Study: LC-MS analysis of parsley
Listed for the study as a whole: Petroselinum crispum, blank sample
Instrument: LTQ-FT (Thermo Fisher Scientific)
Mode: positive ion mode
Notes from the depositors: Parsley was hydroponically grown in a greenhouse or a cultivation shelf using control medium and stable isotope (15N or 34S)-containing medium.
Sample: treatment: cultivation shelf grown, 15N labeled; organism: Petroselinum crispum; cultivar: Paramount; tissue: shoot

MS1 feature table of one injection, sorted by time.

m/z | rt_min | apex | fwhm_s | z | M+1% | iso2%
648.2703 | 59.39 | 4.9e4 | 18 | - | - | -
767.2432 | 59.39 | 2.9e4 | 18 | 1 | 25 | 6
807.2019 | 59.53 | 3.4e4 | 35 | 1 | 24 | 8
859.2696 | 59.53 | 1.5e4 | 19 | 1 | 36 | -
983.3225 | 59.57 | 5.8e4 | 17 | 1 | 32 | 8
933.3430 | 59.57 | 2.7e4 | 17 | 1 | 29 | 7
789.1914 | 59.57 | 1.6e4 | 57 | - | - | -
998.7627 | 59.67 | 3.6e4 | 31 | - | - | -
998.2615 | 59.67 | 1.7e4 | 27 | - | - | -
703.1898 | 59.67 | 1.5e4 | 17 | 1 | 24 | -
953.2403 | 59.71 | 3.4e4 | 21 | 1 | 30 | 9
998.5123 | 59.71 | 3.0e4 | 32 | 1 | 19 | -
1117.2899 | 59.71 | 1.8e4 | 27 | 1 | 44 | 20
671.2680 | 59.96 | 6.6e4 | 20 | 1 | 22 | 6
680.3282 | 59.96 | 5.4e4 | 25 | 1 | 27 | 6
648.2690 | 59.96 | 3.4e4 | 16 | - | - | -
702.1988 | 59.96 | 2.4e4 | 18 | - | - | -
617.2587 | 59.99 | 1.3e5 | 18 | 1 | 20 | 3
703.2053 | 59.99 | 1.1e5 | 18 | 1 | 28 | 4
694.3443 | 59.99 | 7.4e4 | 25 | 1 | 31 | 4
676.2464 | 59.99 | 3.6e4 | 14 | 2 | 65 | -
525.2189 | 59.99 | 2.7e4 | 18 | 1 | 21 | -
372.6189 | 59.99 | 2.6e4 | 18 | 2 | 50 | -
668.2606 | 59.99 | 2.5e4 | 16 | 2 | 77 | -
666.3126 | 59.99 | 2.0e4 | 20 | 1 | 30 | -
129.8598 | 59.99 | 1.7e4 | 14 | - | - | -
647.2929 | 60.03 | 4.3e4 | 18 | - | - | -
1296.5757 | 60.03 | 2.2e4 | 14 | - | - | -
644.3473 | 60.03 | 1.9e4 | 9 | - | - | -
654.2869 | 60.03 | 1.7e4 | 9 | - | - | -
693.2514 | 60.03 | 1.5e4 | 18 | 1 | 30 | 35
953.2416 | 60.29 | 2.2e4 | 28 | 1 | 38 | 12
649.2482 | 60.34 | 4.5e4 | 16 | 1 | 27 | -
749.2320 | 60.38 | 2.3e4 | 24 | 1 | 27 | 6
422.2395 | 60.43 | 9.4e4 | 19 | 1 | 14 | -
443.1693 | 60.43 | 2.5e4 | 14 | 1 | 11 | -
500.1596 | 60.43 | 2.0e4 | 19 | 1 | 13 | 6
387.2025 | 60.43 | 1.9e4 | 16 | 1 | 16 | -
841.2221 | 60.70 | 2.3e4 | 16 | 1 | 27 | 8
1037.3538 | 60.79 | 7.0e4 | 14 | 1 | 40 | 9
998.2603 | 60.94 | 3.1e4 | 75 | - | - | -
998.7600 | 61.03 | 6.2e4 | 94 | - | - | -
998.5101 | 61.12 | 5.4e4 | 88 | 2 | 88 | -
439.3580 | 61.17 | 3.8e4 | 16 | 1 | 20 | -
999.2603 | 61.17 | 2.7e4 | 75 | - | - | -
793.3875 | 61.21 | 5.1e4 | 14 | 1 | 29 | 5
828.4253 | 61.21 | 2.7e4 | 14 | 1 | 28 | 7
811.3984 | 61.21 | 1.6e4 | 14 | 1 | 25 | -
259.1498 | 61.26 | 1.4e4 | 31 | 1 | 11 | -
633.4016 | 61.49 | 1.5e4 | 14 | 1 | 23 | -
663.2616 | 61.54 | 1.7e4 | 17 | 1 | 25 | -
348.2752 | 61.64 | 2.1e4 | 40 | - | - | -
930.0878 | 61.78 | 4.7e4 | 70 | - | - | -
929.0890 | 61.93 | 2.3e4 | 67 | - | - | -
1160.8597 | 61.97 | 4.7e4 | 55 | - | - | -
929.4870 | 62.02 | 9.8e4 | 52 | - | - | -
929.6868 | 62.02 | 9.6e4 | 70 | - | - | -
929.2876 | 62.02 | 5.3e4 | 53 | 1 | 38 | -
1160.6096 | 62.02 | 1.6e4 | 41 | - | - | -
929.8870 | 62.06 | 6.9e4 | 73 | 1 | 4 | -
663.2622 | 62.06 | 1.9e4 | 19 | 1 | 28 | -
1124.0946 | 62.10 | 4.3e4 | 41 | - | - | -
1124.3434 | 62.15 | 1.3e5 | 44 | - | - | -
244.1913 | 62.15 | 3.9e4 | 13 | 1 | 10 | -
900.2735 | 62.19 | 8.7e4 | 44 | - | - | -
226.1807 | 62.19 | 1.5e4 | 19 | 1 | 12 | -
1126.3358 | 62.24 | 6.7e4 | 38 | - | - | -
899.8750 | 62.24 | 2.5e4 | 49 | - | - | -
900.4732 | 62.33 | 9.2e4 | 55 | 1 | 4 | -
900.6735 | 62.37 | 7.2e4 | 41 | - | - | -
900.0740 | 62.37 | 5.7e4 | 55 | 1 | 34 | -
900.8747 | 62.37 | 3.8e4 | 58 | - | - | -
271.0609 | 62.80 | 1.8e4 | 21 | 1 | 11 | -
1338.3585 | 63.04 | 1.9e4 | 46 | - | - | -
567.2140 | 63.19 | 1.6e4 | 17 | 1 | 24 | -
1004.2648 | 63.33 | 9.5e4 | 49 | - | - | -
647.2665 | 63.33 | 4.4e4 | 14 | 1 | 27 | -
663.2620 | 63.33 | 3.9e4 | 17 | 1 | 27 | -
1004.0165 | 63.33 | 3.1e4 | 43 | - | - | -
1338.6864 | 63.38 | 6.6e4 | 34 | 3 | 228 | -
317.2821 | 63.61 | 1.3e5 | 11 | 1 | 15 | -
365.1965 | 63.81 | 6.9e4 | 20 | 1 | 15 | -
324.2078 | 63.81 | 2.0e4 | 378 | - | - | -
649.3447 | 64.87 | 1.2e5 | 17 | 1 | 30 | 3
666.3713 | 64.87 | 1.1e5 | 14 | 1 | 30 | 4
631.3345 | 64.87 | 6.8e4 | 14 | 1 | 25 | 3
325.2380 | 64.87 | 3.8e4 | 14 | 1 | 14 | -
687.3011 | 64.87 | 3.1e4 | 14 | 1 | 21 | -
671.3274 | 64.87 | 1.7e4 | 14 | 1 | 18 | -
469.2808 | 64.92 | 5.4e4 | 17 | 1 | 15 | -
811.2480 | 64.96 | 7.4e4 | 14 | 1 | 34 | 5
230.2484 | 65.11 | 2.2e4 | 14 | 1 | 11 | -
679.2573 | 65.15 | 3.1e4 | 19 | 1 | 28 | -
777.2629 | 65.19 | 1.1e5 | 18 | 1 | 35 | 5
662.2650 | 65.19 | 2.2e4 | 22 | - | - | -
672.2662 | 65.32 | 2.1e4 | 13 | 2 | 56 | -
343.2958 | 65.37 | 1.1e5 | 17 | 1 | 16 | -
977.4842 | 65.90 | 1.6e4 | 18 | 1 | 36 | 8
667.2404 | 65.95 | 3.5e4 | 12 | 1 | 28 | 4
187.0392 | 66.15 | 2.9e4 | 9 | - | - | -
